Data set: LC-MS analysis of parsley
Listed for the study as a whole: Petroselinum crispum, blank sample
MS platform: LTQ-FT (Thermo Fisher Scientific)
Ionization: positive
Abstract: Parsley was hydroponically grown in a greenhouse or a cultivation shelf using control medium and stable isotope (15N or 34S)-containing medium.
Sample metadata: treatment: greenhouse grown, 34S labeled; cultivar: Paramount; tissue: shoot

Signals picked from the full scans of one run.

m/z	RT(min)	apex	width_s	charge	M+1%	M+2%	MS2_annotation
434.202	41.53	7.4e5	15	1	15	1
341.217	41.53	2.6e5	15	1	11	-
465.233	41.59	1.3e5	14	1	22	-
482.260	41.62	1.4e5	16	-	-	-
432.226	41.66	7.9e5	14	1	12	2
480.244	41.66	6.2e5	14	1	19	2
460.257	41.66	1.4e5	14	1	18	-
476.306	41.76	3.5e5	14	1	18	2
458.223	41.79	1.4e5	14	1	17	-
696.401	41.82	5.0e5	12	1	25	6
681.167	41.92	2.2e5	13	1	27	6
373.113	41.95	1.7e5	17	1	14	-
390.140	41.98	1.2e5	17	1	14	-
462.272	42.01	3.4e6	14	1	13	2
409.225	42.01	2.8e5	14	1	15	3
490.305	42.01	2.2e5	14	1	20	3
611.161	42.05	7.0e5	12	1	25	5
534.312	42.08	3.8e5	16	1	20	2
536.198	42.15	1.7e5	19	1	24	4
482.260	42.18	4.4e5	14	1	19	2
564.359	42.27	6.1e5	13	1	20	3
372.223	42.37	1.0e6	18	1	12	1
478.229	42.40	2.0e5	15	1	21	-
711.178	42.40	1.6e5	15	1	29	7
599.196	42.43	1.8e6	15	1	25	4
436.218	42.50	3.7e5	18	1	17	2
608.219	42.55	1.5e5	16	1	25	-
401.181	42.55	1.3e5	14	1	17	-
344.134	42.58	2.2e6	20	1	11	1
670.235	42.58	2.3e5	16	1	30	5
740.429	42.61	1.3e5	14	1	33	9
476.252	42.67	2.0e6	14	1	14	2
473.202	42.67	1.7e5	18	1	24	-
441.215	42.67	1.4e5	14	1	17	4
504.284	42.67	1.4e5	14	1	23	-
609.145	42.70	5.6e5	14	1	25	4
520.333	42.76	2.5e5	12	1	21	-
385.243	42.78	3.1e5	12	1	14	-
402.269	42.81	1.8e6	12	1	14	1
522.292	42.84	1.5e5	13	1	20	-
506.298	42.94	2.9e6	12	1	16	2
453.252	42.94	2.5e5	12	1	17	-
534.331	42.94	1.3e5	12	1	18	-
430.134	42.97	5.6e5	20	1	17	2
578.339	42.97	2.6e5	15	1	21	4
484.275	43.07	3.3e5	14	1	18	-
690.240	43.10	5.3e5	12	1	31	-
608.386	43.10	3.5e5	12	1	25	4
549.254	43.13	1.2e6	14	1	22	3
727.209	43.13	2.2e5	20	1	31	7	C32H39O19+
480.244	43.27	2.4e5	36	1	19	-
690.240	43.34	5.4e5	10	-	-	-
611.161	43.34	1.9e5	14	1	23	6	C27H31O16+
608.219	43.40	4.9e5	13	1	25	-
503.191	43.43	1.9e6	15	1	24	2
538.228	43.43	4.4e5	15	1	24	3
522.291	43.43	1.6e5	15	1	27	4
734.230	43.49	1.6e5	11	1	30	8
520.278	43.55	1.4e6	14	1	15	2
485.242	43.55	1.3e5	14	1	21	-
416.249	43.64	2.5e6	17	1	14	1
471.150	43.64	4.2e5	16	1	17	1
564.359	43.64	2.8e5	13	1	22	-
488.176	43.67	6.0e5	16	1	19	2
399.223	43.67	2.6e5	17	1	17	-
467.285	43.67	1.7e5	13	1	22	-
841.352	43.67	1.3e5	13	1	43	14
550.325	43.74	2.4e6	13	1	20	2
497.278	43.74	2.4e5	15	1	19	3
446.295	43.89	3.4e6	14	1	15	1
697.198	43.89	4.7e5	13	1	30	6
429.269	43.89	4.3e5	14	1	15	-
503.248	44.09	7.6e5	14	1	21	2
371.206	44.13	3.4e5	14	1	15	2
434.202	44.16	1.4e5	20	1	19	-
499.181	44.19	3.1e5	14	1	19	2
516.208	44.19	2.3e5	16	1	20	3
503.192	44.23	1.3e5	16	1	28	-
374.145	44.26	2.5e5	17	1	13	-
467.285	44.35	4.6e5	13	1	19	2
345.083	44.35	1.8e5	17	1	15	-
564.304	44.38	8.6e5	13	1	17	3
608.386	44.41	2.3e5	13	1	26	6
581.151	44.41	1.9e5	15	1	27	3
594.351	44.45	2.4e6	13	1	21	2
541.305	44.45	1.4e5	13	1	22	-
404.191	44.51	4.2e5	15	1	15	-
388.236	44.67	6.7e5	13	1	12	3
460.275	44.73	2.4e6	15	1	15	1
443.249	44.73	2.5e5	15	1	16	-
436.218	44.76	2.4e5	22	1	17	-
694.220	44.79	4.5e5	16	1	27	6
490.322	44.86	3.4e6	16	1	19	1
473.296	44.86	4.0e5	14	1	18	3
787.209	44.90	6.2e5	14	1	32	8
817.220	44.90	1.8e5	14	1	38	10
682.161	44.93	1.2e5	14	1	32	6
505.264	45.00	3.4e6	13	1	21	2
373.222	45.00	7.8e5	13	1	16	1
813.209	45.09	3.5e5	44	-	-	-
638.377	45.12	1.1e6	12	1	23	5
608.331	45.12	6.4e5	14	1	24	5
652.412	45.15	1.3e5	14	1	24	6
433.113	45.26	5.7e5	12	1	18	2
847.230	45.26	2.1e5	22	1	39	12
817.218	45.29	5.4e5	22	1	34	9
414.234	45.29	1.5e5	14	1	17	-
567.171	45.32	2.1e5	16	1	23	-
695.145	45.39	9.5e5	12	1	31	5
450.197	45.49	4.7e5	13	1	18	-
467.286	45.49	1.2e5	13	1	26	-
433.171	45.52	5.7e5	14	1	19	2
430.134	45.58	1.6e6	20	1	16	1
845.272	45.58	2.8e5	13	1	39	11
681.225	45.58	1.8e5	13	1	30	6
842.237	45.61	3.0e5	16	1	37	12
635.256	45.61	2.3e5	16	1	31	7
697.162	45.63	6.7e5	14	1	29	6
413.108	45.63	5.5e5	18	1	18	2
661.163	45.63	1.2e5	16	1	28	-
432.262	45.66	2.1e6	16	1	13	2
825.210	45.66	4.0e5	16	1	37	10
497.114	45.66	2.3e5	16	1	19	-
397.226	45.66	2.2e5	14	1	17	-
651.157	45.66	1.3e5	13	1	32	-
471.149	45.70	2.2e6	16	1	17	2
504.302	45.70	7.2e5	18	1	19	2
667.152	45.70	3.8e5	14	1	29	-
900.279	45.70	3.5e5	16	1	40	13
719.204	45.70	3.2e5	14	1	31	9
555.156	45.70	2.7e5	14	1	22	-
883.252	45.70	2.7e5	14	1	41	13
517.323	45.70	2.4e5	12	1	26	-
488.176	45.73	2.8e6	18	1	19	1
534.348	45.73	2.0e6	14	1	19	2
307.102	45.73	1.4e6	16	1	10	1
777.247	45.73	3.0e5	12	1	34	8
958.321	45.73	2.8e5	12	1	44	14
613.198	45.73	2.7e5	12	1	27	6
682.405	45.73	2.6e5	15	1	30	6
941.295	45.73	2.3e5	11	1	38	13
348.129	45.73	2.2e5	16	1	15	-
325.113	45.73	1.5e5	16	1	15	-
652.358	45.79	4.4e5	15	1	23	6
1035.301	45.82	3.7e5	9	1	51	19
977.259	45.82	2.7e5	9	1	44	14
565.142	45.88	5.3e5	32	-	-	-
307.103	45.91	1.4e5	9	-	-	-
565.154	45.97	2.5e7	27	1	26	4
566.145	46.00	2.2e5	27	1	18	-
433.171	46.03	3.4e5	19	1	15	2
1129.303	46.13	2.4e6	29	1	53	17
726.432	46.30	1.4e5	12	1	31	7
696.385	46.38	3.8e5	12	1	27	5
993.290	46.38	1.4e5	14	1	53	16
446.166	46.40	5.8e5	16	1	15	1
429.139	46.40	5.4e5	18	1	18	2
578.375	46.46	1.6e6	14	1	22	3
561.349	46.46	1.6e5	14	1	26	5
476.288	46.52	4.8e6	15	1	15	2
441.252	46.52	4.1e5	15	1	14	3
1159.318	46.52	2.9e5	19	1	56	20
548.329	46.56	2.2e5	15	1	23	-
595.165	46.62	5.7e6	16	1	25	4	C27H31O15+
1189.329	46.62	5.3e5	14	1	53	18
449.108	46.62	2.7e5	14	1	20	2
488.177	46.75	1.7e5	15	1	19	2
667.151	46.85	7.7e5	13	1	28	5
697.162	46.88	2.4e5	14	1	31	6
740.411	46.91	2.1e5	14	1	30	6
595.165	47.01	1.0e7	19	1	25	5	C27H31O15+
1189.325	47.01	1.4e6	16	1	56	19
622.401	47.13	1.2e6	13	1	24	4
520.304	47.23	1.3e5	17	1	29	-
520.314	47.26	5.0e6	13	1	18	2
485.278	47.26	5.3e5	13	1	18	3
597.182	47.26	1.2e5	9	1	28	6
373.222	47.29	2.0e5	13	1	19	-
592.355	47.29	1.3e5	15	1	26	-
438.234	47.31	3.2e5	13	1	17	-
651.155	47.48	7.5e6	16	1	27	5
1301.309	47.48	2.6e5	12	1	65	27
666.427	47.74	4.4e5	12	1	28	5
900.380	47.80	1.5e5	11	1	48	12
433.113	47.86	1.7e6	15	1	18	1
564.340	47.92	5.0e6	13	1	22	2
529.304	47.92	4.8e5	13	1	17	3
679.299	47.95	2.8e5	14	1	31	6
1301.311	48.12	1.3e6	47	1	64	29
646.247	48.26	1.8e5	16	-	-	-
651.154	48.29	7.3e7	26	1	29	6
710.457	48.29	1.5e5	14	1	37	-
656.153	48.29	1.4e5	18	1	24	-
651.188	48.35	1.3e5	8	1	30	34
656.142	48.41	1.6e5	9	1	16	-
490.193	48.47	2.4e5	16	1	20	-
656.129	48.47	1.3e5	5	-	-	-
608.368	48.56	3.1e6	14	1	23	3
573.332	48.56	2.5e5	14	1	24	-
598.230	48.65	2.6e5	23	1	34	7
